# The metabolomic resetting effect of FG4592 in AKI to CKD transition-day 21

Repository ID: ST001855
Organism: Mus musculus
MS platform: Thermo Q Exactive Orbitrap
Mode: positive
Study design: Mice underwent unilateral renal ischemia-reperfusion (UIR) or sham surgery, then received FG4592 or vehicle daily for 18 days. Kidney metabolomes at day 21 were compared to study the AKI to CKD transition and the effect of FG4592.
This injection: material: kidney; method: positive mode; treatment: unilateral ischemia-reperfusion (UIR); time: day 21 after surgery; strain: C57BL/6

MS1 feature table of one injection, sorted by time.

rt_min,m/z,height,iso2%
10.93,219.2,1.1e6,-
10.93,127.1,5.5e5,-
10.93,107.1,5.2e5,-
10.93,114.1,4.2e5,-
10.93,128.1,3.7e5,-
10.93,356.2,2.3e5,-
10.95,132.1,3.0e6,-
10.95,171.1,2.1e6,-
10.95,205.1,2.1e6,-
10.95,101.1,1.9e6,-
10.95,357.3,1.7e6,-
10.95,212.2,7.7e5,-
10.95,230.2,4.4e5,-
10.95,392.3,2.5e5,-
10.97,393.2,8.6e5,-
10.97,194.1,6.8e5,-
10.97,130.1,4.8e5,-
10.97,121.0,3.5e5,-
11.00,101.1,8.6e5,-
11.00,129.1,5.3e5,-
11.03,423.3,1.7e6,-
11.03,845.4,1.1e6,-
11.03,469.3,1.0e6,-
11.03,136.1,9.9e5,-
11.03,681.3,7.5e5,-
11.03,151.1,6.0e5,-
11.03,224.1,5.9e5,-
11.03,200.2,5.9e5,-
11.03,765.4,4.1e5,-
11.03,232.1,4.0e5,-
11.03,221.1,3.8e5,-
11.03,747.4,3.6e5,-
11.03,206.1,3.1e5,-
11.05,113.0,1.8e6,-
11.05,144.1,1.1e6,-
11.05,256.3,6.0e5,-
11.05,156.1,3.4e5,-
11.05,222.1,2.4e5,-
11.05,117.1,2.4e5,-
11.08,335.2,9.7e5,-
11.08,317.2,5.5e5,-
11.08,107.1,5.4e5,-
11.08,200.2,3.9e5,-
11.08,190.1,3.4e5,-
11.08,133.1,2.2e5,-
11.08,149.1,2.2e5,-
11.10,391.3,8.3e5,-
11.10,94.0,6.2e5,-
11.10,257.2,2.8e5,-
11.13,205.1,2.4e6,-
11.13,171.1,2.3e6,-
11.13,123.1,1.1e6,-
11.13,129.1,4.3e5,-
11.13,137.1,2.0e5,-
11.16,257.2,1.7e6,-
11.16,114.1,1.6e6,-
11.16,279.2,1.5e6,-
11.16,178.1,1.1e6,-
11.16,101.1,7.4e5,-
11.16,194.1,6.9e5,-
11.16,160.1,5.7e5,-
11.16,111.1,5.6e5,-
11.16,132.1,4.3e5,-
11.16,295.2,3.2e5,-
11.16,313.2,2.9e5,-
11.16,238.2,2.3e5,-
11.16,168.1,2.0e5,-
11.18,216.2,1.3e6,-
11.18,237.2,3.1e5,-
11.18,198.2,3.0e5,-
11.18,188.0,2.4e5,-
11.20,248.2,1.6e6,-
11.20,111.0,9.7e5,-
11.20,199.2,7.5e5,-
11.20,151.1,6.0e5,-
11.20,268.2,5.9e5,-
11.20,230.2,3.5e5,-
11.20,228.2,3.4e5,-
11.20,98.1,2.9e5,-
11.20,149.1,2.2e5,-
11.23,331.2,2.3e6,-
11.23,102.1,2.0e6,-
11.23,138.1,4.8e5,-
11.23,156.0,4.4e5,-
11.23,110.5,4.2e5,-
11.23,290.2,3.2e5,-
11.23,117.1,2.9e5,-
11.23,316.3,2.9e5,-
11.23,202.2,2.4e5,-
11.23,211.1,2.1e5,-
11.26,112.0,1.0e6,-
11.26,340.2,6.6e5,-
11.26,295.2,5.1e5,-
11.26,120.1,4.3e5,-
11.26,206.1,3.0e5,-
11.28,141.1,4.7e5,-
11.28,114.1,4.6e5,-
11.28,146.1,3.8e5,-
11.28,187.1,3.6e5,-
11.28,734.4,2.1e5,-
